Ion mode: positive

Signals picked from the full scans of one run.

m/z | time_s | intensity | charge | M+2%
343.243 | 351 | 2.8e4 | 1 | -
301.216 | 351 | 2.7e4 | - | -
279.229 | 353 | 3.0e4 | 1 | -
303.231 | 360 | 7.5e4 | 1 | -
321.242 | 360 | 2.5e4 | 1 | 4
359.189 | 360 | 4.9e4 | 1 | -
214.918 | 361 | 9.7e5 | - | -
84.959 | 361 | 7.9e5 | - | -
344.878 | 361 | 1.7e5 | - | -
232.928 | 361 | 8.9e4 | - | -
279.095 | 361 | 5.4e4 | - | -
298.043 | 361 | 3.5e4 | - | -
362.887 | 361 | 2.5e4 | - | -
520.340 | 361 | 5.3e4 | 1 | 5
436.320 | 363 | 1.2e5 | 1 | 3
458.303 | 363 | 6.6e4 | 1 | 5
327.232 | 369 | 2.8e4 | - | -
279.233 | 370 | 3.0e5 | 1 | 1
335.189 | 370 | 2.6e4 | 1 | -
496.339 | 370 | 6.8e4 | 1 | 4
359.189 | 374 | 2.8e4 | 1 | -
285.221 | 374 | 2.7e4 | - | -
303.231 | 375 | 1.8e5 | 1 | -
269.210 | 376 | 2.9e5 | 1 | 1
484.318 | 376 | 2.5e4 | 1 | 5
752.515 | 376 | 6.1e4 | 1 | 8
313.236 | 376 | 5.2e5 | 1 | 1
291.251 | 376 | 2.8e4 | 1 | -
708.487 | 377 | 1.5e5 | 1 | 7
357.261 | 377 | 6.7e4 | 1 | -
335.278 | 377 | 3.7e4 | - | -
462.337 | 377 | 3.3e4 | 1 | 5
713.443 | 377 | 2.5e4 | 1 | 9
664.462 | 378 | 2.6e5 | 1 | 6
669.418 | 378 | 4.6e4 | 1 | 6
267.648 | 378 | 1.2e5 | 2 | -
580.291 | 378 | 2.8e4 | - | -
496.343 | 379 | 9.4e5 | 1 | 2
104.106 | 379 | 8.1e4 | 1 | -
518.322 | 379 | 6.1e4 | 1 | 4
496.567 | 379 | 4.2e4 | - | -
620.436 | 379 | 3.7e5 | 1 | 5
625.392 | 379 | 6.7e4 | 1 | 6
277.216 | 379 | 2.9e4 | - | -
576.413 | 380 | 4.6e5 | 1 | 4
581.367 | 380 | 9.1e4 | 1 | 4
532.387 | 381 | 4.0e5 | 1 | 3
537.341 | 381 | 1.2e5 | 1 | 4
400.341 | 381 | 3.0e4 | 1 | -
488.358 | 381 | 2.4e5 | 1 | 3
493.316 | 382 | 1.8e5 | 1 | 3
421.233 | 382 | 8.2e4 | 1 | 3
471.330 | 382 | 2.7e4 | - | -
449.289 | 382 | 1.8e5 | 1 | 3
361.235 | 382 | 1.4e5 | 1 | 2
444.332 | 382 | 1.2e5 | 1 | 3
427.306 | 382 | 3.4e4 | - | -
472.361 | 382 | 3.0e4 | 1 | -
405.261 | 383 | 2.0e5 | 1 | 2
317.207 | 383 | 3.2e4 | 1 | -
303.231 | 384 | 8.1e4 | - | -
305.247 | 386 | 2.9e4 | 1 | -
426.357 | 387 | 2.5e4 | - | -
522.355 | 388 | 1.5e5 | 1 | 3
438.297 | 388 | 1.6e5 | 1 | 3
104.106 | 388 | 3.4e4 | 1 | -
280.653 | 388 | 2.6e4 | 2 | -
277.216 | 389 | 2.6e4 | 1 | -
480.345 | 390 | 3.8e4 | 1 | -
214.918 | 391 | 9.9e5 | 1 | -
84.959 | 391 | 8.0e5 | - | -
344.877 | 391 | 1.8e5 | - | -
232.928 | 391 | 9.4e4 | - | -
279.094 | 391 | 4.8e4 | - | -
298.040 | 391 | 2.5e4 | - | -
383.203 | 393 | 2.3e5 | 1 | 2
411.093 | 393 | 3.3e4 | 1 | 21
375.249 | 399 | 5.6e4 | 1 | 2
464.352 | 402 | 4.0e4 | 1 | 5
371.276 | 402 | 4.5e4 | 1 | -
327.252 | 402 | 4.2e5 | 1 | 1
284.230 | 402 | 3.7e4 | - | -
305.267 | 402 | 2.6e4 | 1 | 45
228.233 | 403 | 5.7e4 | 1 | -
324.290 | 411 | 4.4e4 | 1 | 3
370.271 | 412 | 6.0e4 | 1 | 4
346.273 | 412 | 5.8e4 | 1 | -
425.215 | 420 | 3.0e5 | 1 | 2
214.918 | 421 | 9.6e5 | 1 | -
84.959 | 421 | 8.1e5 | - | -
232.929 | 421 | 9.7e4 | - | -
482.322 | 421 | 3.8e4 | 1 | 4
524.372 | 423 | 1.7e5 | 1 | 3
104.107 | 423 | 2.9e4 | 1 | -
303.233 | 432 | 4.8e5 | 1 | 2
341.180 | 432 | 1.5e5 | 1 | 2
359.151 | 432 | 3.2e4 | 1 | -
285.221 | 432 | 3.1e4 | 1 | -
735.416 | 433 | 6.0e4 | 1 | 10
466.328 | 433 | 1.0e5 | 1 | -
485.112 | 436 | 4.3e4 | 1 | 24
279.229 | 437 | 4.9e4 | 1 | -
279.233 | 437 | 4.8e4 | 1 | 2
326.305 | 442 | 3.2e4 | 1 | 3
196.170 | 447 | 2.0e5 | - | -
329.250 | 447 | 1.6e6 | 1 | 2
367.194 | 447 | 2.2e5 | 1 | 2
373.213 | 447 | 1.6e5 | 1 | 2
311.236 | 447 | 1.1e5 | 1 | 2
385.167 | 447 | 1.0e5 | 1 | 32
351.217 | 447 | 3.8e4 | 1 | 16
329.576 | 447 | 2.5e4 | 1 | -
214.918 | 450 | 1.0e6 | - | -
84.959 | 450 | 8.0e5 | - | -
237.222 | 452 | 3.7e4 | - | -
742.498 | 453 | 2.1e5 | 1 | 7
714.467 | 453 | 1.7e5 | 1 | 8
473.192 | 453 | 1.4e5 | 1 | 4
307.127 | 453 | 4.0e4 | 1 | -
735.398 | 454 | 4.5e5 | 1 | 13
719.696 | 454 | 1.7e5 | 1 | 3
719.910 | 454 | 6.1e4 | 1 | -
720.042 | 454 | 4.2e4 | 1 | -
719.423 | 454 | 3.1e6 | 1 | 10
741.403 | 454 | 1.2e5 | - | -
343.196 | 455 | 2.1e5 | 1 | 2
717.408 | 455 | 2.0e5 | 1 | -
288.239 | 455 | 6.9e4 | 1 | -
305.251 | 455 | 3.3e6 | 1 | 2
287.239 | 455 | 4.5e5 | - | -
349.211 | 455 | 3.6e5 | 1 | 1
361.169 | 455 | 2.0e5 | 1 | 33
269.227 | 455 | 1.5e5 | - | -
305.565 | 455 | 8.9e4 | - | -
221.154 | 455 | 8.1e4 | 1 | -
235.169 | 455 | 4.0e4 | 1 | -
327.217 | 455 | 3.5e4 | 1 | -
306.572 | 455 | 3.3e4 | - | -
118.066 | 455 | 3.0e4 | - | -
359.166 | 455 | 2.8e4 | 1 | -
669.416 | 455 | 2.5e4 | 1 | 8
270.279 | 455 | 3.2e4 | 1 | -
675.431 | 455 | 3.1e4 | 1 | 9
368.425 | 456 | 5.7e4 | 1 | 3
282.281 | 457 | 3.6e4 | 1 | -
331.264 | 459 | 4.4e5 | 1 | 2
387.181 | 459 | 3.2e4 | 1 | 36
369.208 | 459 | 2.6e4 | 1 | -
197.172 | 459 | 2.5e4 | - | -
375.226 | 460 | 9.8e4 | 1 | 2
263.237 | 461 | 7.7e5 | 1 | 1
245.227 | 461 | 2.0e5 | 1 | -
810.593 | 461 | 4.3e4 | 1 | 10
319.194 | 461 | 3.7e4 | 1 | -
782.564 | 461 | 3.5e4 | 1 | 14
349.272 | 461 | 3.1e4 | 1 | -
337.169 | 461 | 2.0e5 | 1 | 34
325.212 | 461 | 8.8e4 | 1 | -
835.663 | 461 | 4.8e4 | 1 | 15
281.247 | 461 | 4.8e4 | - | -
828.548 | 461 | 4.7e4 | 1 | 15
393.200 | 461 | 3.5e4 | 1 | -
802.532 | 461 | 3.1e4 | 1 | 13
335.165 | 461 | 2.8e4 | 1 | -
282.222 | 467 | 4.4e4 | 1 | -
512.502 | 468 | 3.2e4 | 1 | 5
307.264 | 471 | 1.5e5 | 1 | 2
363.182 | 471 | 4.2e4 | 1 | 36
196.170 | 471 | 2.2e5 | - | -
90.507 | 472 | 4.8e4 | - | -
141.984 | 475 | 3.9e4 | - | -
139.989 | 475 | 1.2e5 | - | -
279.093 | 480 | 6.1e4 | 1 | -
125.986 | 480 | 3.2e4 | - | -
284.294 | 480 | 2.5e4 | - | -
333.277 | 481 | 2.8e4 | 1 | -
406.328 | 481 | 2.6e5 | 1 | 2
338.342 | 481 | 9.5e4 | 1 | -
540.534 | 481 | 3.4e4 | 1 | 6
198.185 | 485 | 8.1e4 | - | -
675.542 | 485 | 5.0e4 | - | -
395.219 | 485 | 2.7e4 | 1 | 35
581.365 | 488 | 3.2e4 | - | -
697.523 | 488 | 3.4e5 | 1 | 5
804.549 | 488 | 2.6e5 | 1 | 22
828.550 | 488 | 2.2e5 | 1 | 16
752.519 | 488 | 1.2e5 | 1 | 11
802.535 | 488 | 8.0e4 | 1 | -
782.565 | 488 | 8.0e4 | 1 | 10
493.312 | 488 | 5.1e4 | - | -
810.595 | 488 | 4.5e4 | 1 | -
726.503 | 488 | 4.3e4 | 1 | 9
835.662 | 488 | 3.7e4 | 1 | 15
413.266 | 488 | 3.2e4 | 1 | -
265.253 | 488 | 3.0e4 | - | -
756.551 | 488 | 2.7e4 | - | -
778.534 | 489 | 1.7e5 | 1 | 18
723.539 | 489 | 9.8e4 | 1 | 14
449.287 | 489 | 5.0e4 | 1 | -
854.563 | 489 | 4.2e4 | 1 | 12
537.338 | 489 | 4.2e4 | 1 | -
512.517 | 490 | 2.7e4 | 1 | -
538.533 | 491 | 1.2e5 | 1 | 7
564.549 | 492 | 5.7e4 | 1 | 7
310.310 | 493 | 3.3e4 | 1 | -
284.293 | 493 | 3.8e4 | 1 | -
566.564 | 502 | 2.5e4 | 1 | 10
663.451 | 504 | 3.4e4 | - | -
708.508 | 505 | 3.8e4 | - | -
605.436 | 511 | 3.4e4 | 1 | -
561.412 | 511 | 4.9e4 | 1 | 5
517.385 | 511 | 4.0e4 | 1 | -
413.266 | 515 | 9.0e5 | 1 | 2
391.283 | 515 | 6.3e4 | 1 | 9
413.474 | 515 | 4.1e4 | 1 | -
338.342 | 525 | 3.1e5 | 1 | 2
520.508 | 531 | 2.5e4 | 1 | 7
279.094 | 570 | 5.0e4 | 1 | -
279.093 | 600 | 4.9e4 | 1 | -
111.091 | 631 | 3.5e4 | 1 | -
102.128 | 631 | 4.8e4 | 1 | -
124.088 | 631 | 6.8e5 | - | -
125.086 | 631 | 4.3e4 | - | -
118.123 | 631 | 3.2e4 | - | -
144.984 | 635 | 2.2e6 | - | -
103.956 | 635 | 1.2e6 | 1 | 46
146.982 | 635 | 1.0e6 | 1 | -
145.984 | 635 | 7.2e4 | - | -
106.059 | 635 | 3.1e4 | - | -
413.267 | 635 | 3.0e4 | 1 | -
493.314 | 635 | 9.6e4 | 1 | -
449.288 | 635 | 9.1e4 | 1 | -
537.339 | 635 | 7.9e4 | 1 | -
405.261 | 635 | 6.5e4 | 1 | -
581.366 | 635 | 6.3e4 | 1 | -
625.392 | 635 | 4.2e4 | 1 | -
165.112 | 635 | 4.0e4 | - | -
158.965 | 635 | 3.3e4 | - | -
217.107 | 635 | 2.6e4 | - | -
261.130 | 635 | 5.4e4 | 1 | -
725.556 | 636 | 4.8e5 | 1 | -
848.541 | 636 | 4.0e5 | 1 | -
850.551 | 636 | 1.8e5 | 1 | -
874.553 | 636 | 1.2e5 | - | -
822.530 | 636 | 1.1e5 | 1 | 19
349.183 | 636 | 7.5e4 | 1 | -
876.569 | 636 | 7.4e4 | - | -
230.141 | 636 | 7.0e4 | - | -
900.563 | 636 | 5.4e4 | - | -
305.157 | 636 | 4.7e4 | 1 | -
780.551 | 636 | 2.7e6 | 1 | -
782.565 | 636 | 1.4e6 | 1 | -
806.564 | 636 | 9.1e5 | 1 | -
808.579 | 636 | 5.9e5 | 1 | -
754.536 | 636 | 4.0e5 | 1 | 15
832.578 | 636 | 3.5e5 | 1 | 18
804.549 | 636 | 2.7e5 | 1 | -
796.520 | 636 | 1.2e5 | 1 | -
835.663 | 636 | 8.0e4 | - | -
780.835 | 636 | 8.0e4 | - | -
790.564 | 636 | 8.0e4 | 1 | 48
830.561 | 636 | 7.7e4 | 1 | -
766.569 | 636 | 6.8e4 | 1 | -
816.583 | 636 | 5.4e4 | 1 | -
728.520 | 636 | 4.5e4 | 1 | 23
782.851 | 636 | 3.2e4 | - | -
721.474 | 636 | 2.9e4 | 1 | -
474.832 | 636 | 2.6e4 | - | -
758.567 | 636 | 3.4e6 | 1 | 28
784.581 | 636 | 1.4e6 | 1 | -
810.596 | 636 | 6.2e5 | 1 | 8
732.554 | 636 | 5.6e5 | 1 | 9
703.575 | 636 | 5.5e5 | 1 | 7
786.595 | 636 | 4.8e5 | 1 | -
214.918 | 636 | 3.8e5 | - | -
788.617 | 636 | 1.6e5 | 1 | -
758.849 | 636 | 1.1e5 | - | -
794.590 | 636 | 9.5e4 | - | -
744.583 | 636 | 8.1e4 | 1 | 101
706.538 | 636 | 6.7e4 | 1 | -
842.520 | 636 | 6.0e4 | 1 | -
344.875 | 636 | 5.3e4 | - | -
772.583 | 636 | 4.5e4 | - | -
762.606 | 636 | 4.2e4 | - | -
198.940 | 636 | 4.2e4 | - | -
742.564 | 636 | 4.1e4 | - | -
232.927 | 636 | 4.0e4 | - | -
764.547 | 636 | 3.8e4 | 1 | -
273.917 | 636 | 3.4e4 | - | -
778.042 | 636 | 3.1e4 | 2 | -
769.575 | 636 | 2.7e4 | - | -
494.810 | 636 | 2.6e4 | - | -
868.532 | 636 | 2.5e4 | 1 | -
398.762 | 636 | 4.0e5 | 2 | -
478.330 | 636 | 2.8e5 | 1 | 4
371.266 | 636 | 2.0e5 | 2 | -
411.770 | 636 | 1.7e5 | 2 | -
813.680 | 636 | 1.6e5 | 1 | 16
504.344 | 636 | 1.2e5 | 1 | -
385.754 | 636 | 9.1e4 | 2 | -
424.779 | 636 | 7.8e4 | 2 | -
412.778 | 636 | 7.2e4 | 2 | -
426.317 | 636 | 6.3e4 | 2 | -
410.762 | 636 | 6.2e4 | 2 | -
463.742 | 636 | 6.0e4 | 2 | -
750.541 | 636 | 5.2e4 | 1 | 21
724.522 | 636 | 5.0e4 | - | -
184.073 | 636 | 4.5e4 | - | -
502.326 | 636 | 3.8e4 | - | -
506.358 | 636 | 3.8e4 | 1 | -
390.769 | 636 | 3.5e4 | - | -
413.783 | 636 | 3.2e4 | - | -
343.193 | 636 | 2.9e4 | - | -
476.748 | 636 | 2.9e4 | 2 | -
403.776 | 636 | 2.8e4 | 2 | -
139.989 | 637 | 3.1e5 | 1 | 38
98.961 | 637 | 6.1e4 | - | -
271.916 | 637 | 4.2e4 | - | -
230.889 | 637 | 4.1e4 | - | -
165.989 | 637 | 3.9e4 | - | -
100.957 | 637 | 2.7e4 | - | -
137.987 | 637 | 7.5e4 | 1 | -
96.962 | 638 | 4.8e4 | - | -
90.507 | 638 | 3.0e4 | - | -
172.957 | 638 | 4.8e4 | - | -
225.911 | 638 | 2.9e4 | - | -
174.954 | 638 | 2.9e4 | - | -
241.884 | 638 | 2.7e4 | - | -
124.086 | 638 | 6.6e4 | - | -
131.930 | 638 | 3.0e4 | - | -
142.976 | 639 | 4.8e4 | - | -
89.508 | 639 | 4.3e4 | - | -
128.951 | 639 | 2.6e5 | 1 | -
169.978 | 640 | 3.6e4 | - | -
81.522 | 640 | 3.2e4 | - | -
260.925 | 641 | 2.6e4 | - | -
158.962 | 641 | 9.0e4 | - | -
219.899 | 641 | 3.4e4 | - | -
125.987 | 642 | 2.5e5 | - | -
97.992 | 642 | 7.1e4 | - | -
112.957 | 642 | 2.9e4 | - | -
130.967 | 642 | 3.5e5 | 1 | -
208.944 | 642 | 3.2e4 | - | -
113.964 | 654 | 4.2e5 | 1 | -
154.991 | 655 | 7.7e4 | - | -
214.918 | 660 | 1.1e6 | - | -
84.959 | 660 | 9.3e5 | - | -
474.837 | 660 | 2.6e5 | - | -
232.928 | 660 | 1.1e5 | - | -
298.042 | 660 | 8.8e4 | - | -
241.979 | 660 | 3.4e4 | - | -
316.054 | 660 | 3.1e4 | - | -
141.960 | 660 | 3.3e5 | - | -
182.985 | 660 | 4.9e4 | - | -
236.070 | 672 | 2.6e4 | - | -
214.918 | 690 | 9.9e5 | - | -
84.959 | 690 | 9.3e5 | - | -
344.877 | 690 | 1.8e5 | - | -
298.043 | 690 | 1.0e5 | 1 | -
238.884 | 690 | 1.0e5 | - | -
232.928 | 690 | 9.7e4 | - | -
279.094 | 690 | 6.3e4 | - | -
316.054 | 690 | 3.6e4 | - | -
241.979 | 690 | 3.5e4 | - | -
88.951 | 690 | 2.5e4 | - | -
